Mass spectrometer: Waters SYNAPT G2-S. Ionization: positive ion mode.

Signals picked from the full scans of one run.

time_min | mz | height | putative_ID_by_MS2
0.14 | 136.062 | 3.6e2 |
0.15 | 280.096 | 8.3e2 |
0.16 | 428.039 | 4.3e2 |
0.27 | 136.062 | 5.2e2 |
0.53 | 280.094 | 4.1e2 |
0.60 | 194.117 | 6.7e2 |
0.67 | 124.025 | 3.7e2 |
0.69 | 136.062 | 4.0e2 |
0.74 | 280.099 | 4.3e2 |
0.82 | 194.118 | 6.3e2 |
0.96 | 280.096 | 7.0e2 |
0.98 | 124.024 | 4.9e2 |
1.04 | 428.036 | 1.3e3 |
1.09 | 136.061 | 5.7e2 |
1.10 | 508.006 | 3.8e2 |
1.17 | 194.117 | 5.4e2 |
1.18 | 136.062 | 3.7e2 |
1.22 | 165.005 | 6.8e2 |
1.23 | 124.025 | 5.8e2 |
1.32 | 136.063 | 4.1e2 |
1.36 | 124.024 | 5.5e2 |
1.36 | 111.092 | 3.6e2 |
1.37 | 124.025 | 4.0e2 |
1.39 | 194.116 | 6.1e2 |
1.52 | 124.025 | 6.7e2 |
1.52 | 165.005 | 4.8e2 |
1.53 | 256.965 | 3.9e2 |
1.59 | 82.998 | 3.9e2 |
1.65 | 280.097 | 7.3e2 |
1.73 | 124.025 | 4.2e2 |
1.82 | 428.033 | 4.4e2 |
1.87 | 82.998 | 4.6e2 |
1.94 | 194.118 | 4.1e2 |
1.99 | 194.120 | 3.9e2 |
2.04 | 124.024 | 7.7e2 |
2.07 | 194.119 | 3.8e2 |
2.13 | 428.036 | 4.1e2 |
2.13 | 124.025 | 4.8e2 |
2.19 | 136.062 | 3.8e2 |
2.37 | 194.117 | 3.7e2 |
2.39 | 256.965 | 5.5e2 |
2.44 | 82.998 | 4.9e2 |
2.45 | 194.119 | 5.5e2 |
2.47 | 194.117 | 3.9e2 |
2.59 | 280.097 | 7.5e2 |
2.65 | 82.998 | 5.7e2 |
2.65 | 428.035 | 4.1e2 |
2.69 | 136.062 | 3.8e2 |
2.82 | 428.034 | 6.7e2 |
2.88 | 136.061 | 4.1e2 |
2.92 | 256.965 | 7.9e2 |
3.01 | 194.120 | 4.4e2 |
3.04 | 280.098 | 4.4e2 |
3.07 | 280.094 | 7.4e2 |
3.07 | 124.026 | 5.3e2 |
3.11 | 280.096 | 6.4e2 |
3.13 | 428.036 | 4.9e2 |
3.22 | 136.061 | 4.0e2 |
3.24 | 194.118 | 5.9e2 |
3.30 | 150.113 | 3.8e2 |
3.30 | 240.987 | 3.8e2 |
3.39 | 140.003 | 4.8e2 |
3.47 | 136.063 | 4.0e2 |
3.48 | 428.034 | 4.8e2 |
3.52 | 124.026 | 4.9e2 |
3.61 | 136.062 | 4.4e2 |
3.69 | 194.120 | 4.4e2 |
3.71 | 428.039 | 4.3e2 |
3.87 | 256.965 | 8.2e2 |
3.93 | 136.062 | 4.0e2 |
4.05 | 136.062 | 4.1e2 |
4.09 | 768.118 | 5.4e2 |
4.14 | 767.614 | 1.8e3 |
4.14 | 778.100 | 6.1e2 |
4.14 | 256.964 | 5.8e2 |
4.15 | 150.113 | 4.2e2 |
4.17 | 767.112 | 3.7e3 |
4.17 | 786.083 | 3.6e2 |
4.18 | 778.602 | 3.7e2 |
4.19 | 768.610 | 5.5e2 |
4.19 | 508.001 | 3.8e2 |
4.22 | 194.118 | 6.0e2 |
4.22 | 256.963 | 7.4e2 |
4.22 | 778.110 | 4.9e2 |
4.26 | 428.037 | 7.0e2 |
4.26 | 280.096 | 7.0e2 |
4.29 | 124.025 | 5.7e2 |
4.36 | 256.964 | 7.1e2 |
4.36 | 768.123 | 6.8e2 |
4.48 | 767.113 | 1.2e3 |
4.48 | 428.035 | 5.5e2 |
4.49 | 124.025 | 8.3e2 |
4.54 | 150.113 | 3.8e2 |
4.57 | 384.565 | 3.6e2 |
4.64 | 98.976 | 3.9e3 |
4.67 | 419.585 | 9.9e2 |
4.69 | 428.036 | 7.8e2 |
4.69 | 136.062 | 5.2e2 |
4.71 | 124.025 | 7.3e2 |
4.78 | 553.600 | 4.0e2 |
4.78 | 280.096 | 6.9e2 |
4.79 | 194.117 | 6.3e2 |
4.84 | 217.105 | 4.2e2 |
4.85 | 802.134 | 5.6e2 |
4.85 | 136.063 | 3.8e2 |
4.95 | 82.998 | 6.1e2 |
5.00 | 412.576 | 4.3e2 |
5.09 | 136.062 | 3.8e2 |
5.23 | 140.002 | 5.5e2 |
5.36 | 768.114 | 3.7e2 |
5.39 | 256.965 | 8.0e2 |
5.44 | 418.576 | 1.0e3 |
5.44 | 836.147 | 4.3e2 |
5.47 | 124.025 | 7.7e2 |
5.56 | 721.120 | 7.1e2 |
5.56 | 450.047 | 4.8e2 |
5.59 | 460.541 | 4.9e2 |
5.59 | 468.523 | 4.0e2 |
5.62 | 877.107 | 1.3e3 |
5.62 | 879.623 | 7.9e2 |
5.62 | 876.609 | 7.8e2 |
5.62 | 898.599 | 4.7e2 |
5.62 | 820.025 | 4.1e2 |
5.68 | 838.162 | 4.2e5 | C25H43N7O17P3S+
5.68 | 419.585 | 1.8e5 |
5.68 | 768.120 | 8.4e4 |
5.68 | 428.036 | 7.7e4 | C10H16N5O10P2+
5.68 | 384.564 | 4.7e4 |
5.68 | 331.168 | 4.1e4 |
5.68 | 229.101 | 2.6e4 |
5.68 | 508.002 | 2.0e4 |
5.68 | 261.127 | 1.4e4 |
5.68 | 438.558 | 1.2e4 |
5.68 | 410.025 | 8.5e3 |
5.68 | 857.134 | 5.7e3 |
5.68 | 411.135 | 5.2e3 |
5.68 | 433.116 | 5.0e3 |
5.68 | 341.092 | 4.9e3 |
5.68 | 159.059 | 4.8e3 |
5.68 | 375.559 | 2.9e3 |
5.68 | 429.144 | 2.5e3 |
5.68 | 330.059 | 1.1e3 |
5.68 | 467.092 | 7.6e2 |
5.68 | 849.653 | 6.5e2 |
5.68 | 241.098 | 6.1e2 |
5.68 | 99.056 | 5.5e2 |
5.68 | 507.155 | 5.3e2 |
5.68 | 359.104 | 5.2e2 |
5.68 | 547.057 | 4.7e2 |
5.68 | 741.056 | 4.2e2 |
5.68 | 498.077 | 3.8e2 |
5.71 | 860.144 | 2.4e4 |
5.71 | 136.062 | 9.7e3 |
5.71 | 430.573 | 4.3e3 |
5.71 | 592.059 | 3.4e3 |
5.71 | 876.112 | 3.1e3 |
5.71 | 410.578 | 2.7e3 |
5.71 | 703.106 | 1.3e3 |
5.71 | 529.984 | 9.5e2 |
5.71 | 691.090 | 9.2e2 |
5.71 | 251.083 | 8.8e2 |
5.71 | 148.079 | 7.9e2 |
5.71 | 411.577 | 6.0e2 |
5.71 | 71.049 | 5.7e2 |
5.71 | 243.116 | 4.9e2 |
5.71 | 312.047 | 4.3e2 |
5.71 | 323.085 | 4.0e2 |
5.71 | 450.018 | 3.8e2 |
5.74 | 451.126 | 2.4e3 |
5.74 | 868.126 | 2.2e3 |
5.74 | 441.564 | 1.1e3 |
5.74 | 869.121 | 9.9e2 |
5.74 | 457.532 | 6.7e2 |
5.74 | 403.534 | 4.2e2 |
5.78 | 820.149 | 2.5e3 |
5.78 | 882.124 | 1.4e3 |
5.78 | 879.114 | 9.7e2 |
5.78 | 888.100 | 6.4e2 |
5.78 | 440.558 | 6.0e2 |
5.78 | 860.637 | 4.3e2 |
5.78 | 431.081 | 4.3e2 |
5.81 | 449.548 | 1.2e3 |
5.81 | 750.109 | 1.2e3 |
5.81 | 898.095 | 1.1e3 |
5.81 | 440.059 | 4.8e2 |
5.81 | 441.569 | 4.1e2 |
5.84 | 890.106 | 6.0e2 |
5.84 | 842.132 | 4.5e2 |
5.84 | 339.228 | 3.9e2 |
5.90 | 898.084 | 4.9e2 |
5.90 | 411.031 | 3.9e2 |
6.02 | 836.144 | 1.1e3 |
6.02 | 766.107 | 5.6e2 |
6.09 | 839.168 | 1.4e3 |
6.09 | 860.147 | 6.7e2 |
6.14 | 769.122 | 6.9e2 |
6.14 | 194.118 | 4.3e2 |
6.14 | 327.200 | 4.1e2 |
6.20 | 261.128 | 5.9e2 |
6.20 | 271.201 | 6.3e2 |
6.23 | 124.025 | 5.9e2 |
6.24 | 507.997 | 3.8e2 |
6.29 | 312.228 | 3.6e2 |
6.41 | 371.227 | 4.4e2 |
6.41 | 384.567 | 4.2e2 |
6.46 | 140.002 | 6.3e2 |
6.46 | 388.254 | 3.9e2 |
6.51 | 194.117 | 5.4e2 |
6.52 | 758.198 | 4.3e3 | C25H42N7O14P2S+
6.52 | 688.154 | 2.1e3 |
6.52 | 379.601 | 2.0e3 |
6.52 | 348.070 | 1.3e3 |
6.52 | 344.581 | 8.0e2 |
6.52 | 261.126 | 6.2e2 |
6.52 | 768.123 | 5.5e2 |
6.55 | 426.590 | 3.9e2 |
6.55 | 171.148 | 3.8e2 |
6.60 | 454.605 | 1.8e4 |
6.60 | 908.204 | 8.6e3 |
6.60 | 498.077 | 3.6e3 |
6.60 | 419.585 | 2.8e3 |
6.60 | 136.062 | 2.5e3 |
6.60 | 838.162 | 2.2e3 |
6.60 | 473.579 | 1.9e3 |
6.60 | 229.100 | 1.9e3 |
6.60 | 578.044 | 1.4e3 |
6.60 | 465.593 | 1.3e3 |
6.60 | 433.116 | 9.4e2 |
6.60 | 275.048 | 7.7e2 |
6.60 | 411.133 | 7.4e2 |
6.60 | 930.186 | 6.3e2 |
6.60 | 476.586 | 6.1e2 |
6.60 | 480.067 | 3.7e2 |
6.64 | 419.584 | 3.1e3 |
6.64 | 331.168 | 1.9e3 |
6.64 | 484.571 | 8.2e2 |
6.64 | 420.584 | 6.2e2 |
6.64 | 773.155 | 4.9e2 |
6.74 | 415.252 | 3.8e2 |
6.78 | 839.174 | 3.8e2 |
6.82 | 909.199 | 6.6e2 |
6.88 | 124.024 | 7.1e2 |
6.88 | 768.127 | 4.3e2 |
6.95 | 476.307 | 6.3e2 |
6.97 | 331.169 | 1.3e3 |
6.98 | 429.145 | 2.5e3 |
6.98 | 171.150 | 4.2e2 |
7.00 | 455.106 | 4.2e2 |
7.02 | 498.079 | 3.6e2 |
7.05 | 520.327 | 4.7e2 |
7.08 | 520.333 | 6.3e2 |
7.08 | 768.114 | 4.0e2 |
7.08 | 171.150 | 3.7e2 |
7.16 | 429.140 | 4.8e2 |
7.20 | 256.965 | 6.7e2 |
7.20 | 564.364 | 5.2e2 |
7.20 | 419.588 | 3.8e2 |
7.25 | 768.119 | 5.5e2 |
7.26 | 624.648 | 3.7e2 |
7.28 | 256.965 | 4.8e2 |
7.29 | 608.381 | 6.1e2 |
7.30 | 384.564 | 5.3e2 |
7.30 | 608.386 | 4.9e2 |
7.38 | 411.137 | 5.6e2 |
7.38 | 341.093 | 3.8e2 |
7.39 | 652.411 | 5.3e2 |
7.40 | 411.132 | 4.8e2 |
7.43 | 150.112 | 4.6e2 |
7.43 | 455.224 | 3.8e2 |
7.47 | 768.122 | 6.5e2 |
7.47 | 428.040 | 4.3e2 |
7.48 | 414.621 | 8.2e2 |
7.48 | 758.197 | 4.1e2 |
7.48 | 339.177 | 3.8e2 |
7.49 | 828.238 | 1.1e3 |
7.50 | 696.435 | 5.2e2 |
7.51 | 829.239 | 4.8e2 |
7.58 | 415.126 | 3.7e2 |
7.63 | 171.150 | 4.2e2 |
7.65 | 384.563 | 3.9e2 |
7.76 | 226.179 | 4.8e2 |
7.77 | 266.172 | 7.5e2 |
7.77 | 236.167 | 4.6e2 |
7.79 | 208.169 | 4.5e2 |
7.86 | 182.190 | 6.2e3 | C12H24N+
7.87 | 140.003 | 6.3e2 |
7.88 | 210.185 | 8.1e2 |
7.88 | 269.222 | 6.1e2 |
7.88 | 308.232 | 3.7e2 |
7.89 | 252.195 | 3.9e2 |
7.99 | 183.113 | 4.0e2 |
7.99 | 219.117 | 3.8e2 |
8.02 | 371.161 | 1.9e3 |
8.02 | 142.087 | 6.4e2 |
8.04 | 184.170 | 1.4e3 |
8.04 | 309.212 | 5.1e2 |
8.09 | 309.216 | 5.7e2 |
8.15 | 627.531 | 7.5e2 |
8.15 | 994.249 | 5.1e2 |
8.18 | 384.564 | 5.2e2 |
8.23 | 768.120 | 6.0e2 |
8.25 | 428.036 | 6.1e2 |
8.25 | 625.318 | 1.2e3 |
8.27 | 280.096 | 8.7e2 |
8.28 | 256.965 | 4.2e2 |
8.31 | 367.208 | 1.1e3 |
8.35 | 627.535 | 4.6e2 |
8.40 | 371.159 | 5.7e2 |
8.45 | 236.167 | 6.7e2 |
8.47 | 140.002 | 6.4e2 |
8.49 | 124.025 | 5.5e2 |
8.73 | 431.276 | 7.3e2 |
8.78 | 124.025 | 4.9e2 |
8.80 | 399.216 | 8.7e2 |
8.88 | 922.257 | 4.7e3 | C31H55N7O17P3S+
8.88 | 384.565 | 2.1e3 |
8.88 | 428.037 | 1.6e3 |
8.90 | 461.632 | 4.1e3 |
8.90 | 768.121 | 2.0e3 |
8.91 | 994.508 | 4.6e2 |
9.00 | 212.201 | 1.5e3 |
9.00 | 337.246 | 1.3e3 |
9.02 | 315.265 | 6.2e2 |
9.03 | 399.217 | 6.8e2 |
9.09 | 385.238 | 5.8e2 |
9.13 | 395.239 | 7.4e2 |
9.19 | 140.002 | 4.9e2 |
9.23 | 922.256 | 2.1e3 |
9.25 | 462.132 | 7.7e2 |
9.25 | 383.222 | 5.5e2 |
9.34 | 609.325 | 8.1e2 |
9.36 | 768.125 | 8.6e2 |
9.38 | 399.218 | 6.1e2 |
9.47 | 385.238 | 8.6e2 |
9.56 | 950.287 | 2.7e3 |
9.58 | 475.647 | 2.2e3 |
9.59 | 627.537 | 1.6e3 |
9.62 | 140.002 | 5.7e2 |
9.62 | 769.118 | 5.5e2 |
9.63 | 136.062 | 4.5e2 |
9.64 | 383.222 | 7.0e2 |
9.66 | 399.216 | 4.2e2 |
9.68 | 194.118 | 3.8e2 |
9.70 | 226.216 | 8.3e2 |
9.71 | 345.274 | 1.9e3 |
9.71 | 367.256 | 1.7e3 |
9.75 | 950.291 | 1.1e3 |
9.81 | 513.239 | 4.2e3 |
9.84 | 240.232 | 2.8e4 |
9.84 | 365.277 | 1.8e4 | C19H38N2O3 [M+Na]+
9.84 | 343.295 | 1.1e4 | C19H39N2O3+
9.87 | 381.251 | 7.2e3 |
9.94 | 301.284 | 7.0e3 |
10.12 | 343.231 | 4.1e2 |
10.21 | 517.695 | 5.2e2 |
10.24 | 513.239 | 1.1e3 |
10.24 | 415.260 | 4.8e2 |
10.27 | 489.662 | 1.4e3 |
10.27 | 978.318 | 1.0e3 |
10.27 | 383.252 | 4.4e2 |
10.27 | 187.145 | 4.4e2 |
10.37 | 768.113 | 1.2e3 |
10.45 | 502.671 | 1.7e3 |
10.45 | 1004.333 | 1.4e3 |
10.45 | 327.235 | 4.4e2 |
10.51 | 385.065 | 5.5e2 |
10.53 | 518.197 | 4.5e2 |
10.56 | 510.686 | 4.3e2 |
10.56 | 343.231 | 4.2e2 |
10.57 | 683.500 | 1.5e3 |
10.59 | 373.306 | 4.2e2 |
10.59 | 171.149 | 4.1e2 |
10.62 | 1054.346 | 1.2e3 |
10.64 | 812.551 | 6.6e2 |
10.64 | 541.271 | 6.5e2 |
10.65 | 527.677 | 7.2e2 |
10.65 | 311.124 | 5.3e2 |
10.66 | 490.165 | 5.7e2 |
10.66 | 653.544 | 4.8e2 |
10.66 | 508.002 | 3.9e2 |
10.66 | 1055.353 | 3.7e2 |
10.68 | 140.002 | 5.6e2 |
10.68 | 261.126 | 4.1e2 |
10.69 | 515.678 | 2.5e3 |
10.69 | 1030.351 | 2.3e3 |
10.69 | 1052.323 | 3.6e2 |
10.71 | 768.121 | 1.8e3 |
10.74 | 268.263 | 8.4e3 |
10.74 | 393.308 | 7.3e3 |
10.74 | 371.326 | 4.5e3 | Myristamidopropyl betaine, C21H43N2O3 [M]+
10.74 | 409.282 | 3.4e3 |
10.74 | 329.248 | 4.2e2 |
10.77 | 228.269 | 5.8e2 |
10.77 | 1005.330 | 5.5e2 |
10.77 | 259.256 | 3.8e2 |
10.80 | 911.556 | 4.7e2 |
10.85 | 517.693 | 6.5e2 |
10.85 | 931.517 | 4.7e2 |
10.88 | 329.316 | 3.5e3 | C19H41N2O2+
10.88 | 653.554 | 6.4e2 |
